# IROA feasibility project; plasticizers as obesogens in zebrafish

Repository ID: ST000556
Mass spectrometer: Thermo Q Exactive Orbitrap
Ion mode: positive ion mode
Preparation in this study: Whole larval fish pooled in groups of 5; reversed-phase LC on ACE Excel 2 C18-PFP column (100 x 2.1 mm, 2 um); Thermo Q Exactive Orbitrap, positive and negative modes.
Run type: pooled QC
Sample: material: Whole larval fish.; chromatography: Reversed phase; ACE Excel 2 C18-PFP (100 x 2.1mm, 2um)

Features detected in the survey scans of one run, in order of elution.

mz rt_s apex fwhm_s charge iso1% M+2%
322.271 824 6.8e4 3 1 21 -
282.279 824 6.6e4 3 1 26 -
240.232 824 9.3e4 23 1 18 -
271.227 824 6.0e4 7 - - -
211.206 824 5.6e4 5 1 15 -
90.507 825 4.5e4 14 - - -
117.070 826 4.9e4 3 - - -
81.521 827 2.7e5 6 - - -
255.232 827 3.9e4 3 1 20 -
84.058 827 3.5e4 4 - - -
79.018 827 7.0e4 3 - - -
89.506 827 4.1e4 6 - - -
251.070 828 2.3e5 2 1 18 -
325.144 828 1.1e5 3 1 25 -
197.096 828 5.7e4 3 - - -
370.201 828 4.3e4 2 1 25 -
267.195 828 4.9e4 3 - - -
79.018 829 6.6e4 2 - - -
85.076 829 6.5e4 1 - - -
221.117 829 7.1e4 3 1 11 -
277.178 829 3.8e4 3 1 20 -
89.506 830 4.1e4 8 - - -
271.227 830 5.8e4 3 - - -
237.184 830 5.1e4 3 1 21 -
125.060 830 3.8e4 3 - - -
219.175 831 9.3e4 3 1 13 -
260.200 831 4.5e4 2 1 19 -
79.018 831 7.2e4 4 - - -
81.521 833 2.2e5 1 - - -
193.158 833 3.4e4 3 - - -
81.520 834 2.2e5 3 - - -
297.081 834 2.1e5 3 1 25 18
223.063 834 1.8e5 3 - - -
167.055 834 1.4e5 3 - - -
445.254 834 1.2e5 3 1 26 -
190.071 834 1.1e5 3 - - -
427.068 834 9.4e4 3 1 37 28
149.045 834 8.9e4 3 - - -
406.139 834 8.3e4 3 1 32 21
420.155 834 6.2e4 3 1 41 23
84.058 834 3.6e4 5 - - -
405.262 834 6.7e4 3 1 29 -
70.013 835 6.3e4 22 - - -
266.150 835 3.9e4 2 - - -
79.018 835 6.6e4 2 - - -
221.153 835 6.6e4 3 1 17 -
243.135 835 6.0e4 3 1 15 -
85.076 836 6.4e4 1 - - -
271.227 836 4.4e4 3 - - -
79.018 836 6.3e4 1 - - -
90.507 836 4.1e4 3 - - -
81.520 837 2.1e5 2 - - -
89.506 837 3.5e4 4 - - -
88.076 838 1.2e5 45 - - -
255.232 838 6.0e4 3 1 16 -
327.251 838 6.0e4 4 1 20 -
322.293 838 6.0e4 3 1 23 -
305.267 838 6.0e4 4 1 19 -
237.184 838 5.1e4 3 - - -
81.521 839 2.0e5 2 - - -
90.507 839 4.6e4 17 - - -
272.257 839 3.7e4 3 1 24 -
225.221 840 4.3e4 8 1 22 -
325.144 840 1.6e5 2 1 18 -
81.520 840 2.0e5 4 - - -
707.167 842 5.9e4 17 1 62 52
271.227 842 4.6e4 3 1 21 -
84.058 842 3.9e4 10 - - -
134.045 843 1.3e5 2 - - -
368.202 843 3.5e4 3 1 23 -
85.076 843 7.4e4 1 - - -
702.212 843 6.9e4 17 1 70 50
197.153 844 4.5e4 4 - - -
209.154 844 1.8e5 3 1 14 -
410.348 844 7.2e4 3 1 26 -
81.521 844 1.8e5 1 - - -
153.091 844 1.3e5 3 1 11 -
108.518 844 3.5e4 188 - - -
327.076 845 5.6e4 3 1 26 -
79.018 845 4.8e4 3 - - -
81.521 846 1.7e5 3 - - -
84.058 846 3.6e4 1 - - -
283.224 848 1.7e5 3 1 18 -
261.242 848 1.1e5 3 1 19 -
295.227 848 4.6e4 4 - - -
366.320 849 2.1e5 3 1 21 -
349.294 849 1.0e5 3 1 21 -
371.277 849 7.8e4 3 1 24 -
363.220 849 2.4e5 3 1 18 4
385.201 849 4.3e4 3 1 20 -
300.290 850 5.5e4 4 1 19 -
283.262 850 5.3e4 5 1 22 -
271.227 850 3.5e4 3 - - -
199.169 850 9.0e4 3 1 14 -
181.159 850 3.7e4 3 - - -
81.521 851 1.7e5 5 - - -
337.211 852 7.2e4 3 1 24 -
219.606 852 3.4e4 2 - - -
161.096 852 3.0e5 3 1 11 -
255.232 852 8.6e4 3 1 20 -
335.234 852 7.6e4 3 1 20 -
320.220 852 5.5e4 3 1 18 -
315.135 852 2.4e5 3 1 16 8
306.205 852 7.5e4 3 1 23 -
336.215 852 6.6e4 3 - - -
316.320 852 6.2e4 4 1 29 -
175.112 852 5.1e4 3 - - -
163.075 852 4.1e4 3 - - -
181.086 852 3.4e4 2 - - -
322.293 853 2.2e5 3 1 23 -
305.267 853 1.8e5 3 1 19 -
327.250 853 1.7e5 3 1 19 -
85.076 853 5.2e4 1 - - -
81.520 853 1.5e5 4 - - -
213.185 854 6.7e4 5 1 14 -
546.401 855 3.6e4 4 1 34 -
283.262 856 1.0e5 3 1 25 -
90.507 857 3.7e4 2 - - -
163.075 857 9.9e4 3 1 9 -
365.135 857 9.0e4 3 1 25 -
343.154 857 3.5e4 3 1 24 -
233.190 857 8.6e4 3 1 20 -
218.153 857 7.9e4 3 - - -
251.200 857 4.7e4 3 1 18 -
84.058 857 4.1e4 14 - - -
81.521 858 1.5e5 1 - - -
281.247 858 3.7e4 3 - - -
321.239 858 3.8e4 3 - - -
79.018 858 4.0e4 6 - - -
261.242 859 2.5e5 3 1 16 -
278.269 859 1.0e5 3 1 17 -
502.371 859 4.8e4 4 - - -
295.227 859 3.9e4 3 1 25 -
283.224 859 3.0e5 3 1 16 -
253.215 859 3.4e4 3 - - -
90.507 860 3.5e4 4 - - -
269.247 861 2.5e5 3 1 20 -
291.229 861 1.1e5 3 1 20 -
286.273 861 4.7e4 3 1 23 -
283.262 861 6.9e4 3 1 24 -
195.174 861 5.4e4 4 1 16 -
177.164 862 3.5e4 3 - - -
88.076 862 1.2e5 4 - - -
458.346 862 9.2e4 5 1 26 -
310.309 862 3.5e4 4 - - -
350.303 862 3.4e4 3 1 23 23
84.058 863 4.1e4 6 - - -
392.287 864 4.0e4 418 - - -
269.211 864 4.1e4 3 - - -
79.018 865 4.1e4 21 - - -
81.521 865 1.1e5 2 - - -
419.278 867 5.8e4 4 1 27 -
90.507 867 5.7e4 4 - - -
224.183 867 3.6e4 3 - - -
414.322 867 1.2e5 4 1 31 -
300.289 867 6.4e4 4 1 20 -
299.200 867 4.2e4 3 1 26 -
328.320 867 6.5e4 3 1 26 -
350.303 867 9.2e4 3 1 24 8
283.262 868 2.8e5 3 1 20 -
310.309 868 8.1e4 3 1 21 -
85.076 868 6.6e4 1 - - -
265.252 868 5.2e4 3 1 18 -
316.321 868 6.0e4 4 1 22 -
221.153 869 6.2e4 3 1 15 -
84.058 869 4.3e4 6 - - -
88.076 870 1.2e5 10 - - -
614.484 870 5.9e4 6 1 38 -
81.521 870 1.1e5 3 - - -
375.251 870 8.7e4 4 1 30 -
370.295 871 1.3e5 4 1 24 -
512.413 871 4.3e4 3 1 29 -
227.128 871 4.1e4 4 - - -
262.143 872 2.8e5 3 1 17 -
203.107 872 2.0e5 2 1 15 -
161.096 872 5.8e4 3 - - -
273.184 872 7.4e4 3 1 18 -
570.456 873 1.1e5 6 1 35 -
241.215 873 4.0e4 46 - - -
319.283 873 4.1e4 3 1 22 -
341.266 873 3.6e4 4 - - -
81.521 874 9.5e4 1 - - -
350.303 874 7.9e4 3 1 19 -
310.309 874 7.7e4 3 1 25 -
328.320 874 4.8e4 3 1 24 -
84.058 874 4.2e4 4 - - -
221.153 875 1.0e5 3 1 16 -
468.388 875 6.4e4 3 1 27 -
265.252 875 4.6e4 3 - - -
283.262 875 2.2e5 3 1 19 -
81.521 875 8.5e4 1 - - -
343.154 876 2.9e5 7 1 24 -
360.180 876 1.5e5 7 - - -
331.222 876 5.1e4 4 1 27 -
105.033 876 3.6e4 7 - - -
297.241 877 8.3e4 3 1 22 -
526.431 877 1.8e5 7 1 29 6
403.247 878 1.1e5 7 1 26 -
295.189 879 5.1e4 3 1 20 -
273.206 879 8.9e4 3 1 18 -
